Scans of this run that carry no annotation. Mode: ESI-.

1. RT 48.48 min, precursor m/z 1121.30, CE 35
735.60 (100), 1019.74 (70)

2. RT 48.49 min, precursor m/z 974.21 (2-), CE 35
625.37 (100)

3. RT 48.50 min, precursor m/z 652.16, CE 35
277.22 (7), 466.44 (12), 475.71 (74), 508.50 (15), 520.20 (13), 524.97 (25), 557.49 (17), 592.26 (31), 607.27 (7), 608.22 (100), 608.89 (29), 609.67 (20), 633.30 (18), 634.14 (7)

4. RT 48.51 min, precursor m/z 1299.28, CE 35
605.07 (100), 1222.57 (30)

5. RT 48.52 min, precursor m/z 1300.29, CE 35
605.08 (100), 606.22 (48), 648.64 (5), 1210.40 (7), 1211.09 (2), 1255.82 (2)

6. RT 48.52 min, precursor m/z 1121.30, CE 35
1005.47 (100)

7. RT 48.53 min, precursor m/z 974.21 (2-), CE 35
626.43 (48), 770.24 (100), 800.76 (87), 916.45 (81)

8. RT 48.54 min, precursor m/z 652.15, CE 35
355.27 (22), 398.20 (15), 399.49 (9), 403.21 (29), 457.32 (11), 475.47 (100), 476.47 (21), 482.18 (13), 519.83 (62), 590.46 (14), 591.35 (9), 608.13 (26), 609.15 (9), 633.22 (17), 634.52 (21)

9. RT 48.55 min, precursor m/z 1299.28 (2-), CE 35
563.59 (12), 605.21 (51), 648.66 (17), 1210.63 (26), 1254.63 (100)

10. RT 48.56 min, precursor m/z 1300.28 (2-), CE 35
605.12 (89), 1254.75 (100)

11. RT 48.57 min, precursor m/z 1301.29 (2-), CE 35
563.25 (5), 605.17 (100), 606.21 (74), 648.85 (5), 649.80 (7), 1211.35 (4), 1255.70 (6), 1281.05 (2)

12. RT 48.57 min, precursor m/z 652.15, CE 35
316.29 (30), 328.44 (14), 433.93 (15), 471.55 (31), 475.31 (57), 476.59 (32), 505.48 (37), 508.48 (21), 519.43 (25), 571.37 (21), 572.64 (27), 589.49 (18), 590.44 (14), 591.46 (28), 608.14 (80), 633.34 (100), 634.24 (58)

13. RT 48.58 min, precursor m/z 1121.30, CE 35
473.27 (100), 946.44 (72)

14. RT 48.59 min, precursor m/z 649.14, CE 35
429.21 (12), 441.35 (4), 473.27 (5), 505.27 (7), 515.37 (10), 605.17 (100), 630.32 (17), 631.11 (3), 631.74 (3)

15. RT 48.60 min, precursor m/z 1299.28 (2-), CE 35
605.13 (100), 1210.76 (30)

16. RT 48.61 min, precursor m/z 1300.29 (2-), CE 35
563.29 (2), 605.18 (100), 606.22 (5), 1210.33 (6), 1254.49 (3)

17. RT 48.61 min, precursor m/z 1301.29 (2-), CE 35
431.28 (3), 563.54 (2), 605.20 (100), 606.19 (99), 607.18 (9), 648.88 (2), 649.76 (6), 737.32 (3), 1211.26 (7), 1211.90 (4), 1255.22 (5)

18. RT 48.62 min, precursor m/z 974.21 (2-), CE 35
649.04 (100), 667.37 (44), 799.54 (93), 914.60 (51)

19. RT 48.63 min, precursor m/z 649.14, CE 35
605.26 (100)

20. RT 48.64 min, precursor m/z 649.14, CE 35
474.29 (3), 483.21 (8), 491.41 (5), 532.11 (2), 605.22 (2), 606.26 (100), 632.43 (5)

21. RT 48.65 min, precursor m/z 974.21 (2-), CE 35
956.58 (100)

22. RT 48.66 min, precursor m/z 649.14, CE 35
605.26 (100)

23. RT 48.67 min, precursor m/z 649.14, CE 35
314.25 (3), 550.95 (7), 571.80 (8), 573.28 (3), 587.42 (6), 605.19 (12), 606.34 (100), 632.19 (3)

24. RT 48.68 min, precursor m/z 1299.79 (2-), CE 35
563.29 (3), 605.16 (100), 648.92 (3), 1210.61 (3), 1254.83 (3)

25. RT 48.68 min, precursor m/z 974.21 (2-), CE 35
679.08 (16), 680.50 (100), 893.96 (45)

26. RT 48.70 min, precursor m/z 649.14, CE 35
255.00 (13), 269.38 (15), 310.10 (13), 313.16 (32), 324.32 (19), 362.05 (14), 374.14 (30), 398.47 (16), 418.52 (26), 473.42 (51), 488.48 (19), 506.41 (27), 555.35 (45), 570.57 (26), 586.44 (12), 587.45 (53), 589.82 (23), 590.59 (30), 606.30 (20), 622.48 (13), 631.81 (100), 632.56 (79)

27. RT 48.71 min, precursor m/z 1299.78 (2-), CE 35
563.12 (3), 605.17 (100), 648.81 (4), 1210.58 (4), 1254.61 (3)

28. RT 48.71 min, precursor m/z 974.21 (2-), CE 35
555.73 (77), 635.68 (85), 843.97 (87), 941.57 (100), 943.34 (57), 956.98 (76)

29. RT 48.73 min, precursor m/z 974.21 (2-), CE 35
349.11 (79), 469.42 (37), 563.11 (59), 625.31 (37), 703.24 (65), 810.79 (100), 871.55 (69), 956.52 (62)

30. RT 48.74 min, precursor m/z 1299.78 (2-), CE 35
563.24 (3), 605.16 (100), 648.88 (3), 1210.63 (4), 1254.58 (3)

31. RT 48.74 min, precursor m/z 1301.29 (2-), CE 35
473.43 (3), 605.16 (100), 606.17 (97), 607.31 (4), 648.68 (6), 1211.55 (10), 1212.82 (2), 1255.52 (6), 1257.09 (2)

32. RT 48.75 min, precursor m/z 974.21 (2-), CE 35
513.02 (19), 607.13 (22), 625.39 (100), 813.21 (44), 886.21 (37)

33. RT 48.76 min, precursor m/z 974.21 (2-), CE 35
401.28 (57), 477.16 (40), 607.24 (100), 956.55 (66)

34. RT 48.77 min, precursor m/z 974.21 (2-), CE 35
471.37 (35), 607.36 (92), 612.49 (41), 625.39 (71), 704.93 (29), 794.32 (100), 811.47 (25), 897.01 (85), 933.60 (16), 957.48 (60)

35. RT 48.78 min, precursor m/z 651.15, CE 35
300.33 (47), 315.14 (55), 444.27 (9), 490.34 (11), 501.31 (11), 505.27 (14), 519.24 (32), 543.70 (11), 545.21 (12), 546.52 (25), 571.17 (20), 590.87 (20), 591.58 (14), 605.29 (17), 606.18 (54), 607.23 (17), 608.27 (14), 609.44 (22), 614.24 (18), 615.32 (22), 632.08 (100), 633.15 (67)

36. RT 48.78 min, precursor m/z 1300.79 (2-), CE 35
473.10 (2), 563.30 (3), 564.32 (3), 605.17 (100), 606.16 (88), 648.69 (4), 649.81 (4), 1211.55 (7), 1255.51 (7)

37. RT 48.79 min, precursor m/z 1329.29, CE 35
605.01 (100), 678.10 (23)

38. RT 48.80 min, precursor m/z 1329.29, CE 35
605.23 (62), 635.46 (55), 678.70 (100)

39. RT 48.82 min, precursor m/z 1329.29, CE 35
503.13 (5), 563.18 (6), 605.21 (67), 635.19 (100), 679.04 (5), 1240.71 (7), 1284.79 (19), 1297.28 (2)

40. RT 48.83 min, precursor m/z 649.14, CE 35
315.13 (38), 365.85 (6), 413.31 (9), 446.28 (8), 475.28 (36), 498.21 (6), 505.34 (13), 519.23 (22), 520.33 (8), 522.20 (6), 544.14 (9), 545.26 (16), 579.56 (13), 589.02 (16), 590.56 (11), 606.18 (27), 608.21 (13), 609.48 (12), 618.25 (10), 620.35 (10), 632.20 (100), 633.30 (43)

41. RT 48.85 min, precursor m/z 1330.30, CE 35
503.24 (4), 593.38 (3), 605.12 (43), 635.15 (100), 635.86 (3), 648.40 (5), 678.90 (3), 1240.38 (6)

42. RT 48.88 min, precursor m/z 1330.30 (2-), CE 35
505.63 (12), 518.84 (13), 605.23 (52), 635.27 (100), 636.08 (9), 649.44 (7), 678.60 (11), 1159.82 (11), 1241.32 (6)

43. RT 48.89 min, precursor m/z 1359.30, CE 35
421.21 (51), 844.77 (33), 926.38 (23), 1166.50 (100), 1304.71 (16)

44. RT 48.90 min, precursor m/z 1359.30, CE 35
593.30 (3), 635.25 (100), 678.31 (4), 679.24 (2), 1314.31 (3)

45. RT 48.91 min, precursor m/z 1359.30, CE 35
701.64 (100)

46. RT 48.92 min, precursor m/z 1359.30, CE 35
634.43 (16), 635.25 (100), 678.55 (27), 809.60 (11), 1167.40 (7), 1270.50 (13), 1341.87 (6)

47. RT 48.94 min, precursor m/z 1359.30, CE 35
593.40 (7), 635.13 (99), 636.29 (100), 678.96 (9), 679.77 (8), 1271.67 (2), 1314.51 (3), 1315.58 (2)

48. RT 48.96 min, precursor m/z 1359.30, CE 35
1227.61 (34), 1341.40 (100)

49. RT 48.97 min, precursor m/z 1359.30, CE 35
503.08 (4), 593.21 (5), 594.15 (2), 635.23 (100), 636.31 (85), 678.77 (8), 679.94 (8), 1271.66 (3), 1315.50 (6)

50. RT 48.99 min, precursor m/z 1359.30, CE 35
593.07 (5), 635.22 (100), 636.24 (68), 678.17 (3), 678.93 (6), 679.89 (5), 1271.57 (4), 1315.64 (4)

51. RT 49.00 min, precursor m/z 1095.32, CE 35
416.88 (35), 449.92 (31), 456.22 (37), 485.40 (28), 507.25 (37), 919.54 (100), 1065.40 (99)

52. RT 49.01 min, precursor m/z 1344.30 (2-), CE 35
856.55 (100)

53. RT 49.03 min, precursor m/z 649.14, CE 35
269.22 (15), 284.00 (7), 299.03 (8), 377.44 (7), 443.49 (5), 445.55 (8), 468.98 (9), 472.04 (11), 473.44 (37), 477.31 (5), 496.99 (19), 533.67 (8), 557.51 (11), 567.71 (5), 573.19 (14), 577.43 (5), 587.02 (14), 588.17 (8), 605.14 (100), 613.59 (8), 631.06 (55), 631.67 (17)

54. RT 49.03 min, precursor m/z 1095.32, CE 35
890.52 (84), 919.04 (28), 919.70 (93), 932.63 (100)

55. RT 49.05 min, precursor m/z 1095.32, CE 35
919.33 (100), 971.54 (54), 1052.18 (79)

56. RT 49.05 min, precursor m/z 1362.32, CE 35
433.12 (90), 1243.98 (100)

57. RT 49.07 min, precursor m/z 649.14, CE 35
269.03 (19), 299.27 (8), 308.34 (27), 309.25 (14), 324.11 (12), 339.36 (20), 449.62 (11), 470.57 (19), 472.38 (22), 473.07 (14), 487.40 (12), 501.46 (14), 506.91 (12), 525.45 (10), 545.20 (14), 561.37 (23), 577.47 (11), 588.04 (13), 589.21 (28), 605.11 (100), 613.35 (13), 631.36 (34)

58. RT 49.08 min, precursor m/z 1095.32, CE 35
900.65 (16), 918.33 (100), 919.44 (36), 1074.96 (41)

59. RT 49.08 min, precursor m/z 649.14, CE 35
294.19 (26), 313.81 (17), 343.43 (22), 413.12 (37), 473.45 (88), 475.65 (11), 487.26 (41), 505.35 (19), 524.21 (15), 527.74 (23), 559.98 (18), 565.38 (17), 569.42 (16), 579.06 (12), 585.29 (16), 588.20 (25), 589.35 (34), 604.98 (26), 605.80 (72), 608.32 (13), 631.37 (100), 632.29 (18)

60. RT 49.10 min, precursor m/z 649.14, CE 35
284.20 (25), 298.98 (27), 341.28 (23), 394.21 (13), 396.35 (40), 421.29 (14), 472.49 (25), 473.40 (22), 474.16 (25), 487.19 (10), 499.54 (13), 515.04 (13), 519.07 (15), 545.72 (12), 568.97 (28), 589.34 (62), 599.56 (11), 604.82 (58), 606.60 (15), 613.12 (18), 630.40 (100), 631.08 (11)

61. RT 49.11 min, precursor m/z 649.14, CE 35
291.54 (20), 299.32 (38), 357.11 (13), 472.40 (42), 473.13 (100), 474.59 (38), 487.32 (70), 491.27 (18), 492.35 (30), 516.97 (23), 519.51 (14), 524.05 (25), 535.69 (13), 553.45 (14), 605.29 (24), 606.53 (11), 607.50 (17), 611.17 (17), 613.38 (12), 619.18 (16), 631.18 (35), 632.37 (54)

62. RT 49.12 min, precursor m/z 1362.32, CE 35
774.34 (100), 959.24 (93)

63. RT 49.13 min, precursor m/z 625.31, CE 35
287.32 (3), 431.36 (4), 449.35 (100), 563.37 (12), 581.43 (3), 607.38 (11)

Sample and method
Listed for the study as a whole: Petroselinum crispum, blank sample
Mass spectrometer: LTQ-FT (Thermo Fisher Scientific)
This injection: tissue: shoot; treatment: greenhouse grown, 15N labeled; cultivar: Paramount; organism: Petroselinum crispum
Project: LC-MS analysis of parsley
